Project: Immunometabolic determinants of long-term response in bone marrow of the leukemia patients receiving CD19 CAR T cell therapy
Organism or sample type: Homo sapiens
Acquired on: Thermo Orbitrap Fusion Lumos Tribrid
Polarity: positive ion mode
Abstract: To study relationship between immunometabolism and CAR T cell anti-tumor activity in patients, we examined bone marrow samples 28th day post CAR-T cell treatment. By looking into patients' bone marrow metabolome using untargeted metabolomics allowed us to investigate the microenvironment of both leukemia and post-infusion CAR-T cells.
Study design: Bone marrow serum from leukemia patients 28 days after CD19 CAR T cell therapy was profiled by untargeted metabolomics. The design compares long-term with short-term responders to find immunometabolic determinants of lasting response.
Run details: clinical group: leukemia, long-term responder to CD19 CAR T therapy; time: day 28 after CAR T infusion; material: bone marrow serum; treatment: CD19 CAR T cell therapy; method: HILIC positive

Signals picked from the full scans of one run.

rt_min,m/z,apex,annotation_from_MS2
1.03,575.4670,1.0e7,
1.03,317.2688,8.1e6,
1.03,559.4719,7.9e6,
1.03,245.2265,7.0e6,
1.03,118.0651,5.4e6,
1.03,557.4563,5.2e6,
1.03,295.2270,5.0e6,
1.03,81.0699,4.2e6,
1.03,228.1960,3.9e6,
1.03,109.1012,3.5e6,
1.03,103.0753,3.3e6,
1.03,105.0699,2.9e6,
1.03,179.1431,2.4e6,
1.04,279.2320,6.0e7,C18H31O2+
1.04,577.4824,2.4e7,
1.04,558.4029,1.5e7,
1.04,297.2427,1.4e7,
1.04,469.3888,1.4e7,
1.04,536.3900,1.2e7,
1.04,277.2163,1.1e7,
1.04,435.3470,1.1e7,
1.04,391.3572,9.1e6,
1.04,405.3729,8.5e6,
1.04,579.4970,6.2e6,
1.04,251.2007,5.9e6,
1.04,403.3573,5.7e6,
1.04,467.3731,5.1e6,
1.04,593.4773,4.7e6,
1.04,433.3677,4.5e6,
1.04,447.3471,3.8e6,
1.04,519.4045,3.8e6,
1.04,610.5041,3.7e6,
1.04,521.4201,3.7e6,
1.04,207.1743,3.6e6,
1.04,261.2214,3.2e6,
1.04,389.3414,2.8e6,
1.04,223.1694,2.7e6,
1.04,419.3521,2.5e6,
1.04,225.1851,2.4e6,
1.04,503.4097,2.2e6,
1.05,782.5689,9.7e7,
1.05,758.5688,9.3e7,PC 34:2; C42H80NO8P [M+H]+
1.05,784.5826,4.3e7,
1.05,760.5825,3.8e7,
1.05,786.5989,2.5e7,PC 36:2; C44H84NO8P [M+H]+
1.05,756.5531,9.1e6,
1.05,780.5533,7.3e6,C42H80NNaO8P+
1.05,794.6052,5.0e6,
1.05,768.5898,4.4e6,
1.05,766.5740,2.7e6,
1.05,86.9519,2.2e6,
1.05,730.5382,2.1e6,
1.05,84.2853,2.0e6,
1.06,732.5535,6.8e6,
1.07,235.1809,3.0e9,C14H23N2O+
1.07,86.0963,3.9e7,C5H12N+
1.08,74.0600,6.3e6,
1.08,75.0440,5.7e6,
1.08,257.1623,2.7e6,C14H22N2NaO+
1.08,202.2165,2.4e6,
1.09,703.5743,1.3e7,
1.09,701.5591,7.1e6,C39H78N2O6P+
1.09,729.5903,3.5e6,C41H81N2O6P [M+H]+
1.10,585.2707,3.7e6,
1.11,178.2900,3.9e6,
1.12,299.1392,7.0e6,C17H19N2O3+
1.12,125.1073,2.2e6,C7H13N2+
1.13,438.1195,6.5e6,C22H18F2N5OS+
1.18,702.5624,3.2e6,
1.19,426.3580,3.2e6,C25H48NO4+
1.21,524.3708,8.8e7,LPC 18:0; C26H54NO7P [M+H]+
1.21,544.3397,2.4e7,
1.21,546.3548,8.0e6,
1.21,178.2874,3.8e6,
1.21,568.3397,3.4e6,
1.21,400.3423,3.0e6,C23H46NO4+
1.22,496.3398,2.0e8,LPC 16:0; C24H50NO7P [M+H]+
1.22,522.3552,6.1e7,LPC 18:1; C26H52NO7P [M+H]+
1.22,520.3398,5.1e7,LPC 18:2; C26H50NO7P [M+H]+
1.22,184.0734,6.7e6,C5H15NO4P+
1.22,494.3242,4.1e6,
1.22,510.3552,3.3e6,
1.22,480.3448,3.0e6,C24H51NO6P+
1.22,83.0603,2.5e6,
1.22,675.5432,2.4e6,C37H75N2O6P [M+H]+
1.22,518.3227,2.1e6,C24H50NNaO7P+
1.22,74.0964,2.0e6,
1.22,370.2953,2.0e6,CAR 14:1; C21H39NO4 [M+H]+
1.23,74.0600,8.9e6,
1.23,75.0440,4.1e6,
1.24,316.2120,3.2e6,C16H30NO5+
1.25,122.0964,6.9e6,C8H12N+
1.25,83.0603,3.1e6,C4H7N2+
1.25,124.0869,2.7e6,
1.26,137.0709,6.9e6,C7H9N2O+
1.30,299.1392,7.9e7,
1.30,585.2704,4.0e7,
1.30,283.1078,1.3e7,C16H15N2O3+
1.30,137.0709,8.1e6,C7H9N2O+
1.30,584.2628,6.3e6,
1.30,581.2394,5.3e6,
1.30,295.1080,2.3e6,
1.32,278.1387,2.7e6,C15H20NO4+
1.33,281.2476,1.2e7,C18H33O2+
1.33,299.2583,9.5e6,C18H35O3+
1.33,263.2371,5.1e6,C18H31O+
1.33,253.2527,2.8e6,C17H33O+
1.33,317.2688,2.4e6,C18H37O4+
1.33,399.2506,2.2e6,
1.34,577.4825,7.6e6,C36H65O5+
1.34,595.4933,4.7e6,
1.34,435.3470,3.4e6,C27H47O4+
1.34,559.4722,3.1e6,C36H63O4+
1.34,612.5195,2.9e6,
1.34,296.0702,2.8e6,Acetyl-sulfamethoxazole; C12H13N3O4S [M+H]+
1.34,391.3573,2.8e6,
1.35,469.3887,8.1e6,C28H53O5+
1.35,405.3729,2.4e6,C27H49O2+
1.35,579.4971,2.2e6,
1.35,433.3680,2.0e6,
1.35,467.3730,2.0e6,
1.36,264.1595,6.6e7,C15H22NO3+
1.36,279.2319,1.6e7,C18H31O2+
1.36,297.2427,3.8e6,C18H33O3+
1.36,277.2163,2.8e6,C18H29O2+
1.36,251.2007,2.5e6,
1.37,575.4670,3.5e6,C36H63O5+
1.37,578.4859,3.1e6,
1.37,593.4777,2.1e6,C36H65O6+
1.39,122.0964,8.5e6,C8H12N+
1.39,539.4305,2.1e6,C32H59O6+
1.40,521.4200,1.0e7,
1.40,503.4094,2.2e6,
1.41,130.0651,2.9e6,C9H8N+
1.41,532.2514,2.2e6,
1.42,83.0603,2.9e6,C4H7N2+
1.42,146.0601,2.4e6,C9H8NO+
1.43,581.2393,2.4e6,
1.43,315.1341,2.1e6,C17H19N2O4+
1.43,300.1014,7.7e6,C12H18N3O4S+
1.43,285.1234,5.2e6,
1.44,175.0866,7.8e6,C10H11N2O+
1.44,130.0651,3.0e6,C9H8N+
1.49,74.0964,2.0e6,
1.50,125.1073,7.8e6,C7H13N2+
1.50,226.1803,2.3e6,C13H24NO2+
1.55,74.0964,2.1e6,
1.57,122.0964,4.1e6,C8H12N+
1.58,124.0869,2.0e6,C6H10N3+
1.59,145.0760,4.7e6,C9H9N2+
1.59,83.0603,2.3e6,
1.60,123.0552,2.4e7,Nicotinamide; C6H6N2O [M+H]+
1.60,357.2788,2.1e6,
1.64,125.1073,4.6e6,C7H13N2+
1.66,218.0925,9.6e6,C11H12N3O2+
1.66,122.0964,3.4e6,C8H12N+
1.67,185.1285,1.0e7,C9H17N2O2+
1.67,83.0603,2.7e6,
1.68,703.5741,3.2e6,
1.68,74.0964,2.4e6,
1.68,245.0704,2.2e6,
1.69,130.0651,7.0e6,C9H8N+
1.74,83.0603,2.1e6,
1.80,130.0651,3.6e6,C9H8N+
1.81,291.1454,6.5e6,
1.81,122.0964,4.7e6,C8H12N+
1.81,83.0603,2.2e6,
1.85,125.1073,1.9e6,C7H13N2+
1.88,122.0964,5.2e6,C8H12N+
1.92,252.0197,5.1e6,
1.94,74.0964,2.3e6,
1.96,130.0651,2.5e6,
1.97,153.0658,4.1e6,C7H8N2O2 [M+H]+
1.98,221.0922,9.2e6,C11H13N2O3+
1.98,122.0964,4.9e6,C8H12N+
1.98,300.1344,2.0e6,C16H18N3O3+
1.99,210.9931,2.7e6,
1.99,191.0815,2.5e6,C10H11N2O2+
2.02,74.0964,2.4e6,
2.06,167.0855,2.1e6,
2.08,122.0964,5.0e6,C8H12N+
2.21,83.0603,2.1e6,
2.25,122.0964,5.1e6,C8H12N+
2.25,83.0603,2.1e6,
2.28,74.0964,2.6e6,
2.29,362.1511,2.1e8,Levofloxacin; C18H20FN3O4 [M+H]+
2.29,318.1613,5.7e6,C17H21FN3O2+
2.32,364.1567,5.0e6,
2.34,122.0964,4.8e6,C8H12N+
2.38,145.0760,6.2e6,C9H9N2+
2.38,74.0964,2.4e6,
2.39,218.0925,2.0e7,C11H12N3O2+
2.51,125.1073,3.1e6,C7H13N2+
2.51,83.0603,2.2e6,
2.53,122.0964,5.4e6,C8H12N+
2.53,269.0994,2.6e6,C17H17OS+
2.53,173.0710,2.1e6,C10H9N2O+
2.57,74.0964,2.9e6,
2.61,83.0603,2.3e6,
2.66,83.0603,2.1e6,
2.69,74.0964,2.6e6,
2.77,794.6049,2.1e6,PC O-38:5; C46H84NO7P [M+H]+
2.77,102.1277,2.0e6,
2.86,74.0964,2.9e6,
2.86,768.5894,2.3e6,PC O-36:4; C44H82NO7P [M+H]+
2.91,125.1073,2.5e6,C7H13N2+
2.92,782.5689,4.1e7,
2.92,83.0603,2.0e6,
2.97,125.1073,2.6e6,C7H13N2+
2.99,780.5533,3.1e6,C44H78NO8P [M+H]+
3.04,102.1277,2.2e6,C6H16N+
3.05,784.5828,1.9e7,
3.05,786.5989,1.5e7,PC 36:2; C44H84NO8P [M+H]+
3.06,122.0964,5.7e6,C8H12N+
3.08,125.1073,2.7e6,C7H13N2+
3.13,762.5905,2.6e6,
3.14,102.1277,2.2e6,C6H16N+
3.19,758.5688,5.3e7,PC 34:2; C42H80NO8P [M+H]+
3.19,760.5825,2.3e7,PC 34:1; C42H82NO8P [M+H]+
3.19,756.5533,4.3e6,PC 34:3; C42H78NO8P [M+H]+
3.20,125.1073,2.6e6,C7H13N2+
3.22,74.0964,3.8e6,
3.24,122.0964,5.4e6,C8H12N+
3.24,74.0964,3.6e6,
3.24,125.1073,2.9e6,C7H13N2+
3.24,102.1277,2.4e6,C6H16N+
3.30,732.5534,5.6e6,
3.30,74.0964,3.9e6,
3.35,125.1073,2.9e6,C7H13N2+
3.35,269.0994,2.3e6,C17H17OS+
3.40,74.0964,4.2e6,
3.47,135.0552,4.2e6,C7H7N2O+
3.47,102.1277,2.6e6,C6H16N+
3.47,124.0869,2.0e6,
3.48,74.0964,4.4e6,
3.50,74.0964,4.2e6,
3.53,74.0964,4.5e6,
3.60,83.0603,2.3e6,
3.68,102.1277,2.5e6,C6H16N+
3.70,74.0964,4.5e6,
3.74,102.1277,2.5e6,C6H16N+
3.76,153.0659,1.1e8,C7H9N2O2+
3.76,83.0604,2.1e6,
3.79,135.0553,9.8e6,C7H7N2O+
3.81,125.1073,2.9e6,C7H13N2+
3.84,74.0964,4.7e6,
3.88,122.0964,4.5e6,C8H12N+
3.91,74.0964,4.8e6,
3.91,102.1277,2.6e6,C6H16N+
3.91,83.0603,2.1e6,
3.93,136.0481,2.1e6,
3.94,122.0964,4.6e6,C8H12N+
3.97,122.0963,4.4e6,C8H12N+
3.97,114.0614,2.6e6,
4.01,137.0457,2.9e6,
4.02,114.0614,2.4e6,
4.05,102.1277,2.4e6,C6H16N+
4.09,114.0614,3.4e6,
4.11,122.0963,4.2e6,C8H12N+
4.13,136.0481,3.0e6,
4.20,114.0662,6.4e8,C4H8N3O+
4.20,227.1252,4.8e7,
4.20,115.0629,6.3e6,
4.20,125.1072,2.3e6,C7H13N2+
4.27,250.1048,5.0e6,
4.27,111.0553,2.3e6,C5H7N2O+
4.30,114.0663,1.3e8,C4H8N3O+
4.30,74.0964,5.8e6,
4.30,138.0427,2.4e6,
4.31,202.1801,6.7e6,4-Hydroxy-1-(2-hydroxyethyl)-2;2;6;6-tetramethylpiperidine; C11H23NO2 [M+H]+
4.34,273.0844,2.2e6,C10H9N8O2+
4.35,137.0458,1.7e8,
4.35,138.0490,9.3e6,
4.35,138.0426,2.4e6,
4.36,114.0662,4.6e7,C4H8N3O+
4.37,159.0277,2.5e6,
4.40,83.0603,2.1e6,
4.41,122.0964,4.6e6,C8H12N+
4.44,83.0603,2.1e6,
4.50,122.0964,4.5e6,C8H12N+
4.51,125.1073,3.0e6,C7H13N2+
4.51,108.0556,2.8e6,C5H6N3+
4.51,83.0603,2.4e6,
4.57,125.1073,3.1e6,C7H13N2+
4.61,370.2952,2.0e6,CAR 14:1; C21H39NO4 [M+H]+
4.64,83.0603,2.5e6,
4.67,108.0556,3.7e6,C5H6N3+
4.70,83.0603,2.4e6,
4.74,83.0603,2.4e6,
4.79,108.0556,4.1e6,C5H6N3+
4.79,125.1073,2.9e6,C7H13N2+
4.79,524.3707,3.1e7,LPC 18:0; C26H54NO7P [M+H]+
4.79,83.0603,2.5e6,
4.83,83.0603,2.5e6,
4.87,108.0556,4.0e6,C5H6N3+
4.87,122.0964,2.3e6,
4.90,108.0556,4.2e6,C5H6N3+
4.91,546.3544,3.5e6,
4.92,83.0603,2.5e6,
4.95,125.1073,2.6e6,C7H13N2+
5.00,97.0396,2.0e6,
5.01,344.2795,2.6e6,
5.02,74.0964,1.2e7,
5.03,125.1073,2.3e6,C7H13N2+
5.03,428.3734,2.3e6,
5.04,426.3580,1.4e7,C25H48NO4+
5.04,525.3741,8.9e6,
5.04,108.0556,3.5e6,C5H6N3+
5.04,342.2639,3.5e6,CAR 12:1; C19H35NO4 [M+H]+
5.06,83.0604,2.1e6,
5.06,166.0723,2.0e6,C6H8N5O+
5.09,424.3424,6.8e6,C25H46NO4+
5.10,522.3551,3.0e7,LPC 18:1; C26H52NO7P [M+H]+
5.10,544.3396,1.1e7,
5.11,400.3422,1.3e7,C23H46NO4+
5.13,398.3265,6.3e6,CAR 16:1; C23H43NO4 [M+H]+
5.17,108.0556,3.7e6,C5H6N3+
5.17,396.3108,2.4e6,
5.17,394.2951,2.2e6,C23H40NO4+
5.19,520.3397,4.9e7,LPC 18:2; C26H50NO7P [M+H]+
5.20,496.3398,2.5e8,LPC 16:0; C24H50NO7P [M+H]+
5.20,316.2484,3.0e7,CAR 10:0; C17H33NO4 [M+H]+
5.21,370.2952,1.9e7,C21H40NO4+
5.21,372.3108,5.9e6,
5.21,313.1550,3.6e6,C18H20N2O3 [M+H]+
5.22,729.5902,6.2e6,SM 36:2;O2; C41H81N2O6P [M+H]+
5.22,518.3223,5.4e6,C24H50NNaO7P+
5.22,731.6050,3.5e6,
5.22,108.0556,2.6e6,C5H6N3+
5.22,494.3245,1.5e7,
5.23,247.1667,4.5e6,C12H19N6+
5.23,482.3242,2.8e6,
5.23,315.2362,2.0e6,
5.24,703.5742,2.4e7,
5.24,368.2795,8.7e6,C21H38NO4+
5.25,701.5590,1.5e7,C39H78N2O6P+
5.26,482.3605,2.9e6,
5.27,675.5430,6.1e6,SM 32:1;O2; C37H75N2O6P [M+H]+
5.28,673.5274,2.2e6,
5.29,344.2795,1.8e7,
5.29,468.3084,8.4e6,LPC 14:0; C22H46NO7P [M+H]+
5.29,502.2925,2.1e6,
5.29,356.2795,2.0e6,CAR 13:1; C20H37NO4 [M+H]+
5.31,342.2639,1.8e7,CAR 12:1; C19H35NO4 [M+H]+
5.31,159.0764,5.1e6,
5.32,111.0553,1.4e7,C5H7N2O+
5.32,174.1026,5.1e6,
5.33,74.0964,3.0e6,
5.33,478.2929,2.3e6,
5.35,480.3447,1.3e7,C24H51NO6P+
5.39,288.2172,2.3e7,
5.39,184.0734,1.1e7,C5H15NO4P+
5.40,570.3547,3.8e6,
5.40,328.2483,3.1e6,
5.40,316.2484,6.9e7,CAR 10:0; C17H33NO4 [M+H]+
5.40,568.3395,9.0e6,
5.41,544.3397,7.9e7,
5.42,524.3707,2.9e8,
5.42,546.3544,2.4e7,
5.42,582.4238,2.8e6,
5.43,522.3553,2.1e8,
5.43,314.2329,1.6e7,CAR 10:1; C17H31NO4 [M+H]+
5.44,510.3554,1.4e7,
5.44,542.3232,5.2e6,C26H50NNaO7P+
5.44,580.4079,2.9e6,
5.45,578.3930,2.8e6,
5.46,520.3399,2.6e8,
5.46,178.2882,8.6e6,
5.46,508.3398,2.4e6,
5.47,496.3400,1.3e9,
5.47,518.3228,1.4e7,
5.47,554.3928,1.3e7,
5.47,178.2898,6.9e6,
5.47,508.3761,6.7e6,
5.47,74.0964,5.4e6,
5.47,124.0870,3.3e6,
5.47,124.0841,2.7e6,
5.47,104.1069,2.3e6,
5.48,478.3296,4.0e6,C24H49NO6P+
5.49,494.3246,7.5e7,
5.49,482.3244,1.1e7,
5.49,438.2979,2.9e6,C21H45NO6P+
5.50,482.3603,1.9e7,LPC O-16:0; C24H52NO6P [M+H]+
5.50,480.3084,2.5e6,C23H47NO7P+
5.50,159.0764,2.0e6,
5.52,468.3083,3.7e7,LPC 14:0; C22H46NO7P [M+H]+
5.52,111.0553,1.3e7,C5H7N2O+
5.52,478.2927,3.6e6,
5.52,528.3077,2.4e6,LPE 22:5; C27H46NO7P [M+H]+
5.52,526.2924,7.8e6,C27H45NO7P+
5.53,627.5342,2.3e6,C41H71O4+
5.54,502.2924,2.2e7,
5.54,482.3237,1.1e7,
5.54,504.3066,2.2e6,
5.55,480.3081,1.4e7,C23H47NO7P+
5.56,310.2014,6.2e6,C17H28NO4+
5.57,478.2927,2.3e7,
5.58,288.2171,4.9e7,
5.58,454.2928,1.8e7,LPE 16:0; C21H44NO7P [M+H]+
5.59,86.0964,7.6e6,C5H12N+
